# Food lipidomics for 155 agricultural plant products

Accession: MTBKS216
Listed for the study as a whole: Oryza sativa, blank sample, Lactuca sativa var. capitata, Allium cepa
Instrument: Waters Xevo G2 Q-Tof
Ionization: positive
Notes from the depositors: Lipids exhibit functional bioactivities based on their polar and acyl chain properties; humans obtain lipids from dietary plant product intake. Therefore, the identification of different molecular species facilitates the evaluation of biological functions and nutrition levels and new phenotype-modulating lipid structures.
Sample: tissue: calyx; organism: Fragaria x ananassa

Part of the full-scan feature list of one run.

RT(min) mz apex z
6.49 1462.968 2.6e3 1
6.49 640.620 2.1e3 1
6.52 780.626 2.1e3 1
6.54 833.665 3.6e3 -
6.56 507.511 1.1e4 1
6.58 524.539 3.4e3 1
6.58 589.517 2.8e3 -
6.61 761.737 2.9e3 -
6.62 782.641 5.6e3 1
6.64 860.730 2.0e4 1
6.64 397.382 2.8e3 -
6.67 873.576 2.6e3 -
6.71 878.719 3.6e3 1
6.73 861.697 5.7e3 1
6.73 873.579 2.4e3 -
6.73 850.611 3.6e3 -
6.75 1058.821 5.8e3 -
6.75 851.614 2.1e3 -
6.76 1059.833 3.4e3 -
6.80 862.687 4.9e3 1
6.82 749.620 2.9e3 1
6.83 437.471 1.6e4 1
6.83 812.693 6.4e3 -
6.83 436.485 4.2e3 -
6.83 454.497 2.7e3 -
6.86 660.626 5.4e3 1
6.86 813.697 3.6e3 1
6.87 906.255 2.2e3 1
6.88 737.734 9.3e3 1
6.89 582.579 1.1e4 1
6.89 565.554 7.3e3 1
6.90 574.553 2.9e3 -
6.90 906.748 2.2e3 -
6.91 864.626 1.0e4 1
6.91 763.748 5.1e3 1
6.91 296.257 2.1e3 -
6.93 861.690 1.1e4 1
6.93 878.719 2.5e3 1
6.95 585.521 7.7e3 1
6.95 780.703 6.2e3 1
6.96 409.381 2.9e3 -
6.98 519.511 1.0e4 1
6.98 626.604 5.2e3 1
6.99 609.577 5.2e3 -
7.01 610.586 2.1e3 1
7.05 766.644 3.0e3 1
7.05 941.658 2.5e3 -
7.08 980.805 2.8e3 -
7.08 535.426 4.1e3 1
7.08 864.701 4.3e3 1
7.08 941.641 3.3e3 1
7.09 602.552 2.0e3 -
7.11 981.806 4.3e3 -
7.12 812.650 9.5e3 1
7.12 889.724 9.2e3 -
7.12 906.745 7.3e3 1
7.12 698.585 3.4e3 -
7.12 699.586 2.6e3 -
7.12 795.622 2.0e3 -
7.14 745.588 2.3e3 1
7.15 768.659 4.6e3 1
7.16 980.802 6.1e3 -
7.16 966.821 2.2e3 -
7.16 1006.809 2.1e3 1
7.17 890.718 2.0e5 1
7.17 932.756 1.4e4 1
7.17 931.747 1.4e4 -
7.17 1006.794 2.7e3 1
7.17 1021.814 2.0e3 1
7.17 946.759 2.0e3 1
7.19 918.751 5.0e3 1
7.19 895.676 3.8e3 1
7.19 904.734 2.9e3 1
7.23 982.816 2.3e3 -
7.27 882.736 5.8e3 1
7.27 594.480 2.4e3 1
7.28 535.428 3.9e3 -
7.28 765.772 3.0e3 -
7.29 840.711 6.8e3 1
7.29 765.760 3.0e3 1
7.29 982.274 2.3e3 -
7.29 980.276 2.2e3 -
7.29 619.638 6.2e3 1
7.29 934.785 2.9e3 -
7.29 637.645 2.7e3 -
7.29 694.668 2.0e3 1
7.30 637.654 2.6e3 -
7.30 981.273 2.3e3 -
7.32 906.751 5.8e3 1
7.33 889.726 2.3e4 -
7.35 465.503 1.3e4 1
7.35 688.658 3.3e3 1
7.35 602.608 2.4e3 -
7.36 866.721 6.3e3 1
7.36 464.516 3.5e3 -
7.36 507.547 2.2e3 -
7.38 616.565 5.0e3 1
7.38 808.740 2.5e3 1
7.39 610.611 3.0e3 1
7.41 613.554 3.0e3 -
7.43 966.822 5.2e3 1
7.43 897.694 4.1e3 1
7.45 892.736 2.3e5 1
7.45 933.764 1.2e4 -
7.45 920.766 5.1e3 1
7.45 882.740 3.3e3 1
7.45 896.765 2.2e3 -
7.48 763.747 3.8e3 -
7.48 654.637 2.5e3 -
7.48 637.617 2.3e3 1
7.50 934.778 1.6e4 1
7.50 854.721 4.5e3 -
7.50 547.545 4.1e3 -
7.50 740.670 2.3e3 -
7.52 917.755 1.3e4 1
7.55 704.629 1.8e4 1
7.55 409.381 2.4e3 -
7.55 881.732 2.0e3 -
7.56 880.729 3.3e3 1
7.56 843.726 2.2e3 -
7.58 1008.834 6.0e3 1
7.60 630.579 2.7e4 1
7.60 613.553 8.7e3 1
7.60 671.606 4.5e3 -
7.60 672.615 3.3e3 1
7.62 536.435 4.7e4 -
7.62 706.649 2.0e3 -
7.64 537.440 3.9e4 1
7.64 535.427 5.0e3 -
7.64 581.432 4.5e3 1
7.64 553.437 2.0e3 1
7.66 910.772 1.4e4 -
7.66 909.760 1.3e4 -
7.66 962.810 3.3e3 1
7.66 873.691 3.1e3 -
7.66 654.615 3.1e3 1
7.66 912.767 2.4e3 -
7.66 939.774 2.0e3 -
7.68 868.733 2.3e5 1
7.68 938.783 3.0e3 -
7.68 984.818 2.7e3 -
7.72 894.747 1.7e5 1
7.72 917.753 2.6e4 1
7.72 935.777 1.5e4 1
7.72 934.783 7.9e3 -
7.72 647.664 4.2e3 1
7.76 722.700 3.8e3 1
7.76 856.729 3.3e3 -
7.79 994.852 4.2e3 -
7.81 880.710 7.5e4 1
7.81 863.686 1.0e4 1
7.81 923.757 3.3e3 -
7.84 766.643 5.1e5 1
7.84 855.512 1.6e4 1
7.84 771.605 5.2e3 1
7.84 808.688 5.1e3 1
7.84 707.644 3.6e3 -
7.88 945.784 1.3e4 -
7.88 883.750 4.2e3 -
7.88 844.729 2.1e3 -
7.91 962.808 1.6e4 1
7.91 1036.867 5.6e3 1
7.91 704.628 3.3e3 1
7.93 409.382 3.8e3 1
7.96 870.751 1.3e5 1
7.96 912.791 1.1e4 -
7.96 911.775 1.0e4 -
7.99 896.767 1.1e5 1
7.99 938.805 8.7e3 1
7.99 937.795 6.6e3 -
8.01 901.727 2.9e3 1
8.02 966.816 3.6e3 1
8.02 924.798 2.7e3 1
8.02 794.713 2.5e3 -
8.04 782.721 2.1e3 1
8.05 754.723 3.2e3 1
8.07 962.816 1.6e4 1
8.07 658.612 1.3e4 1
8.07 641.584 2.8e3 1
8.07 820.736 2.4e3 1
8.07 699.640 2.0e3 -
8.10 945.787 3.5e4 1
8.10 754.729 2.2e3 1
8.10 967.773 2.1e3 -
8.14 693.710 6.4e3 1
8.14 808.738 3.8e3 1
8.14 922.786 2.0e3 1
8.16 682.646 2.2e4 1
8.16 675.700 9.2e3 -
8.16 884.767 5.0e3 1
8.16 986.819 2.1e3 -
8.18 1022.884 4.5e3 1
8.20 846.750 4.6e4 1
8.20 888.792 3.9e3 1
8.20 887.778 3.2e3 -
8.22 913.795 3.2e3 -
8.22 708.662 2.3e3 -
8.22 915.804 2.3e3 -
8.23 872.767 5.6e4 1
8.23 914.806 4.9e3 1
8.23 913.779 2.4e3 -
8.27 973.818 5.8e3 1
8.28 990.845 7.5e3 1
8.30 898.782 4.9e4 1
8.30 939.808 5.0e3 -
8.33 796.733 4.7e3 1
8.33 941.827 2.8e3 -
8.33 672.629 2.4e3 -
8.36 940.821 5.2e3 -
8.36 706.643 2.5e3 -
8.40 924.802 3.1e3 -
8.42 680.686 4.8e3 1
8.42 762.707 3.4e3 1
8.42 994.850 2.2e3 1
8.43 860.760 3.1e3 1
8.44 822.748 4.3e3 1
8.45 1018.875 2.2e3 -
8.48 848.765 1.7e4 1
8.48 990.843 8.7e3 1
8.50 973.816 1.7e4 1
8.50 782.747 2.3e3 -
8.53 924.795 9.0e3 1
8.53 810.750 3.4e3 1
8.54 850.762 8.8e3 1
8.54 545.505 3.7e3 1
8.55 836.760 2.0e3 -
8.57 703.727 1.6e4 1
8.57 721.738 1.1e4 1
8.57 686.641 9.0e3 -
8.57 673.588 2.4e3 1
8.57 780.801 2.3e3 -
8.59 690.614 1.8e4 1
8.59 687.619 7.7e3 -
8.59 395.365 7.2e3 1
8.59 688.607 3.4e3 -
8.59 834.710 3.1e3 -
8.62 900.795 1.6e4 1
8.62 729.742 4.9e3 1
8.62 712.668 3.6e3 1
8.62 748.757 2.8e3 -
8.62 967.826 2.7e3 -
8.62 746.674 2.4e3 -
8.65 704.629 7.4e4 1
8.65 409.380 7.2e4 1
8.65 874.780 2.4e4 1
8.65 203.179 3.7e3 1
8.65 682.646 3.6e3 1
8.65 191.179 3.2e3 -
8.65 1391.235 2.5e3 -
8.65 915.809 2.1e3 -
8.65 711.682 2.1e3 -
8.68 1018.874 3.4e3 1
8.68 217.195 2.3e3 -
8.68 1001.848 2.0e3 -
8.71 1014.830 2.2e3 -
8.72 707.643 3.8e3 1
8.72 582.612 2.7e3 -
8.74 950.828 9.4e3 1
8.76 824.764 5.3e3 1
8.78 964.807 4.9e4 1
8.78 678.614 5.7e3 1
8.78 1005.841 5.5e3 -
8.78 992.841 2.0e3 1
8.80 712.676 8.5e3 1
8.80 1005.831 6.3e3 1
8.80 747.601 4.2e3 1
8.82 926.812 6.9e3 1
8.84 850.781 4.5e3 -
8.84 687.602 3.7e3 1
8.84 852.778 3.0e3 -
8.86 718.646 1.8e4 1
8.86 423.397 1.4e4 1
8.86 691.689 3.0e3 -
8.90 708.717 1.3e4 1
8.90 790.734 2.6e3 -
8.90 1018.875 2.6e3 1
8.90 673.678 2.0e3 -
8.94 692.630 1.7e5 1
8.94 397.380 1.0e5 1
8.94 1367.232 1.3e4 1
8.94 876.795 9.7e3 1
8.94 675.602 2.8e3 -
8.94 697.585 2.2e3 1
8.96 902.813 6.2e3 1
8.96 734.671 3.7e3 -
9.00 952.829 3.8e3 1
9.00 1381.247 3.3e3 1
9.02 706.645 2.4e4 1
9.05 409.381 3.3e4 1
9.05 749.769 4.9e3 1
9.05 732.763 3.2e3 -
9.05 203.179 2.2e3 1
9.07 757.775 2.2e3 1
9.09 939.827 2.5e3 1
9.10 938.835 5.1e3 -
9.15 928.833 4.7e3 1
9.15 411.389 2.3e3 -
9.17 828.777 2.3e4 1
9.17 680.633 2.4e3 1
9.17 870.814 2.3e3 -
9.17 191.179 2.1e3 -
9.17 738.707 2.1e3 -
9.17 217.194 2.0e3 1
9.18 978.866 5.7e3 1
9.18 741.717 2.9e3 -
9.18 1004.844 2.7e3 -
9.18 383.365 2.0e3 -
9.24 1034.879 4.2e3 1
9.24 1033.872 4.0e3 -
9.25 747.607 4.1e3 1
9.26 610.648 4.1e3 1
9.26 593.620 2.1e3 1
9.27 992.842 4.2e4 1
9.28 423.398 9.4e3 1
9.28 720.664 8.9e3 1
9.28 878.816 3.1e3 1
9.30 954.846 2.7e3 1
9.30 1360.264 2.5e3 1
9.33 740.710 1.5e4 1
9.35 694.647 8.3e4 1
9.35 397.381 6.9e4 1
9.35 1371.266 9.9e3 1
9.35 736.688 2.7e3 -
9.37 737.687 2.1e3 -
9.40 818.774 4.5e3 1
9.40 904.832 3.4e3 1
9.43 736.750 3.8e3 1
9.44 831.776 2.6e3 1
9.47 930.843 2.2e3 1
9.48 830.775 3.9e3 -
9.49 778.805 2.0e3 1
9.49 410.385 3.7e3 1
9.49 759.793 2.9e3 1
9.51 777.796 2.6e3 -
9.54 545.506 3.8e3 1
9.54 968.863 2.1e3 1
9.59 966.868 2.4e3 1
9.61 930.849 2.0e3 -
9.63 1006.891 4.5e3 1
9.66 856.808 1.8e4 1
9.66 898.848 2.4e3 1
9.73 1020.872 3.9e4 1
9.73 1062.909 6.5e3 1
9.73 1061.900 5.5e3 -
9.74 747.607 3.7e3 1
9.77 1047.892 4.7e3 1
9.80 1023.874 2.1e3 -
9.83 638.679 5.6e3 1
9.83 621.652 2.2e3 1
9.86 397.381 6.2e3 1
9.86 768.745 3.2e3 -
9.87 696.661 2.2e3 -
9.88 768.739 2.9e3 -
9.94 409.381 2.1e3 1
9.95 764.783 4.6e3 -
9.95 858.809 2.0e3 1
9.97 765.786 2.5e3 -
9.97 805.824 2.4e3 1
10.08 890.851 2.3e4 1
10.08 931.878 3.1e3 -
10.09 932.887 3.8e3 1
10.17 884.840 2.8e4 1
10.17 926.879 4.5e3 1
10.17 925.869 3.1e3 -
10.21 1048.906 6.6e3 1
10.40 666.712 2.3e3 1
10.41 898.860 5.8e3 1
10.42 898.854 5.5e3 1
10.49 912.852 2.0e3 1
10.56 960.911 2.0e3 -
10.57 918.882 1.1e4 1
10.66 954.910 2.3e3 -
10.67 912.872 1.3e4 1
10.87 862.856 6.0e3 1
10.93 926.887 8.5e3 1
11.22 940.905 4.2e3 1
11.43 890.888 3.2e3 -
11.44 891.882 2.1e3 -
